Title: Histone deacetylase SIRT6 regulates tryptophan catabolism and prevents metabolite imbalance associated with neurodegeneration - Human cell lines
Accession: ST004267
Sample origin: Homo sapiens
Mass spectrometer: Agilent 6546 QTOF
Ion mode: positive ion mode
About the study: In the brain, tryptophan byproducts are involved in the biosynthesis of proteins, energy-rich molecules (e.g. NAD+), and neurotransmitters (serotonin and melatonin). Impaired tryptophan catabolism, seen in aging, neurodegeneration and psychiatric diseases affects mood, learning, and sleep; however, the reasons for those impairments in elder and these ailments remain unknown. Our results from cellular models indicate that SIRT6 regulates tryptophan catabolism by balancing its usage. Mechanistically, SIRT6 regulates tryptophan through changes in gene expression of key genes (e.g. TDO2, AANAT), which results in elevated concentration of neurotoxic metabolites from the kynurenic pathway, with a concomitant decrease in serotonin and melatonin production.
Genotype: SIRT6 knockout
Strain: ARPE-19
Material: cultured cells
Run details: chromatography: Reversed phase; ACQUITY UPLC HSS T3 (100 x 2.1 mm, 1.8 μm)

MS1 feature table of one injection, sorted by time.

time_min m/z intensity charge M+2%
6.81 789.777 4.7e4 - -
6.81 912.252 4.6e4 - -
6.81 717.636 4.5e4 - -
6.81 834.245 4.5e4 3 -
6.81 733.370 4.5e4 - -
6.81 921.238 4.4e4 3 -
6.81 836.907 4.3e4 3 -
6.81 717.780 4.3e4 - -
6.81 712.931 4.2e4 - -
6.81 950.690 4.0e4 - -
6.81 782.790 4.0e4 - -
6.81 678.779 4.0e4 - -
6.81 715.354 3.9e4 - -
6.81 855.431 3.5e4 - -
6.81 552.171 3.5e4 - -
6.81 717.923 3.4e4 - -
6.81 835.081 3.4e4 3 -
6.81 717.493 3.3e4 - -
6.81 715.641 3.3e4 - -
6.81 825.665 3.3e4 - -
6.81 718.067 3.0e4 - -
6.81 825.523 3.0e4 - -
6.81 825.809 2.8e4 - -
6.81 715.212 2.8e4 - -
6.81 844.414 2.0e4 3 -
6.81 789.634 2.0e4 - -
6.81 782.074 1.9e4 - -
6.83 700.080 8.2e4 - -
6.83 700.224 7.7e4 - -
6.83 699.937 6.5e4 - -
6.83 816.592 6.3e4 3 -
6.83 700.366 6.2e4 - -
6.83 102.091 5.9e4 - -
6.83 790.207 5.3e4 - -
6.83 612.696 4.5e4 - -
6.83 816.425 4.1e4 3 -
6.83 700.509 3.7e4 - -
6.83 399.223 2.5e4 - -
6.85 947.687 1.6e5 - -
6.85 681.068 1.3e5 - -
